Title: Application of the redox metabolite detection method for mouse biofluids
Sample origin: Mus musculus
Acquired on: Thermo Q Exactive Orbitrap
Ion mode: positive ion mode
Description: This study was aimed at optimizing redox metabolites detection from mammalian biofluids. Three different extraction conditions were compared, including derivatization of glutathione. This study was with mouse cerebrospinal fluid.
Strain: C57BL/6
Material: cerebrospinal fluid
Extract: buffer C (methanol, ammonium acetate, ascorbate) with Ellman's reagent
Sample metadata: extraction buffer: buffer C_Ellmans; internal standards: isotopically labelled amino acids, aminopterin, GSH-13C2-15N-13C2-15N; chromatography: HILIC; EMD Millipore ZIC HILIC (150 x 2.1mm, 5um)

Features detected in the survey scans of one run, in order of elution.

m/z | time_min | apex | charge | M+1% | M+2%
123.080 | 7.23 | 2.7e4 | - | - | -
189.073 | 7.23 | 2.5e4 | - | - | -
445.119 | 7.23 | 2.4e4 | - | - | -
300.201 | 7.23 | 2.4e4 | - | - | -
194.154 | 7.23 | 2.3e4 | - | - | -
457.973 | 7.23 | 2.3e4 | - | - | -
183.138 | 7.23 | 2.0e4 | - | - | -
175.112 | 7.23 | 2.0e4 | - | - | -
145.985 | 7.23 | 1.8e4 | - | - | -
597.971 | 7.26 | 4.1e4 | - | - | -
289.273 | 7.26 | 4.1e4 | - | - | -
188.129 | 7.26 | 2.7e4 | - | - | -
153.127 | 7.26 | 2.6e4 | - | - | -
91.054 | 7.26 | 2.6e4 | - | - | -
100.024 | 7.26 | 2.6e4 | - | - | -
142.134 | 7.26 | 2.6e4 | - | - | -
221.074 | 7.26 | 2.2e4 | - | - | -
90.091 | 7.28 | 8.4e4 | - | - | -
129.066 | 7.28 | 3.2e4 | - | - | -
74.060 | 7.28 | 3.2e4 | - | - | -
464.143 | 7.28 | 2.8e4 | - | - | -
349.087 | 7.28 | 2.8e4 | - | - | -
100.039 | 7.28 | 2.6e4 | - | - | -
222.112 | 7.28 | 2.6e4 | - | - | -
251.070 | 7.28 | 2.5e4 | - | - | -
87.092 | 7.28 | 2.4e4 | - | - | -
223.063 | 7.28 | 2.3e4 | - | - | -
304.205 | 7.28 | 2.0e4 | - | - | -
240.109 | 7.31 | 6.2e4 | - | - | -
187.071 | 7.31 | 4.3e4 | - | - | -
493.349 | 7.31 | 4.1e4 | - | - | -
168.138 | 7.31 | 2.8e4 | - | - | -
131.085 | 7.31 | 2.7e4 | - | - | -
170.117 | 7.31 | 2.7e4 | - | - | -
157.122 | 7.31 | 2.6e4 | - | - | -
166.086 | 7.31 | 2.0e4 | - | - | -
150.998 | 7.33 | 6.4e4 | - | - | -
212.164 | 7.33 | 2.4e4 | - | - | -
166.134 | 7.33 | 1.9e4 | - | - | -
122.088 | 7.36 | 4.1e4 | - | - | -
242.124 | 7.36 | 2.3e4 | - | - | -
118.123 | 7.38 | 6.7e4 | - | - | -
149.060 | 7.38 | 3.8e4 | - | - | -
280.162 | 7.38 | 2.5e4 | - | - | -
158.190 | 7.38 | 2.0e4 | - | - | -
422.195 | 7.41 | 6.9e4 | - | - | -
455.177 | 7.41 | 3.1e4 | - | - | -
193.122 | 7.41 | 2.5e4 | - | - | -
220.182 | 7.41 | 2.5e4 | - | - | -
121.087 | 7.43 | 4.6e4 | - | - | -
122.080 | 7.43 | 4.1e4 | - | - | -
186.149 | 7.43 | 4.1e4 | - | - | -
124.089 | 7.43 | 2.9e4 | - | - | -
234.982 | 7.43 | 2.3e4 | - | - | -
337.143 | 7.43 | 2.3e4 | - | - | -
180.159 | 7.43 | 2.3e4 | - | - | -
217.082 | 7.46 | 1.1e5 | - | - | -
313.127 | 7.46 | 2.9e4 | - | - | -
206.102 | 7.46 | 2.9e4 | - | - | -
600.467 | 7.46 | 2.3e4 | - | - | -
139.075 | 7.46 | 2.3e4 | - | - | -
257.026 | 7.48 | 5.4e4 | - | - | -
200.201 | 7.48 | 2.1e4 | - | - | -
123.044 | 7.51 | 8.0e4 | - | - | -
173.081 | 7.51 | 4.4e4 | - | - | -
220.177 | 7.51 | 3.7e4 | - | - | -
404.235 | 7.51 | 3.1e4 | - | - | -
223.063 | 7.51 | 2.2e4 | - | - | -
122.096 | 7.51 | 2.1e4 | - | - | -
119.049 | 7.53 | 5.1e4 | - | - | -
143.118 | 7.53 | 2.8e4 | - | - | -
99.055 | 7.53 | 2.7e4 | - | - | -
203.139 | 7.53 | 2.6e4 | - | - | -
230.175 | 7.53 | 2.2e4 | - | - | -
175.058 | 7.53 | 2.1e4 | - | - | -
156.074 | 7.56 | 9.0e4 | - | - | -
147.044 | 7.56 | 4.6e4 | - | - | -
236.072 | 7.56 | 3.6e4 | - | - | -
144.096 | 7.56 | 3.5e4 | - | - | -
270.217 | 7.56 | 3.2e4 | - | - | -
388.393 | 7.56 | 2.8e4 | - | - | -
341.396 | 7.56 | 2.4e4 | - | - | -
254.175 | 7.56 | 2.0e4 | - | - | -
127.112 | 7.56 | 1.9e4 | - | - | -
241.154 | 7.58 | 9.1e4 | - | - | -
127.076 | 7.58 | 9.0e4 | - | - | -
450.023 | 7.58 | 3.8e4 | - | - | -
417.238 | 7.58 | 3.2e4 | - | - | -
759.220 | 7.58 | 2.7e4 | - | - | -
205.137 | 7.58 | 2.2e4 | - | - | -
217.107 | 7.58 | 1.9e4 | - | - | -
422.337 | 7.61 | 4.0e4 | - | - | -
218.987 | 7.61 | 3.3e4 | - | - | -
336.016 | 7.61 | 3.0e4 | - | - | -
132.065 | 7.61 | 2.6e4 | - | - | -
189.148 | 7.61 | 2.6e4 | - | - | -
322.258 | 7.61 | 2.2e4 | - | - | -
221.110 | 7.63 | 1.3e5 | - | - | -
393.286 | 7.63 | 1.2e5 | - | - | -
400.253 | 7.63 | 6.4e4 | - | - | -
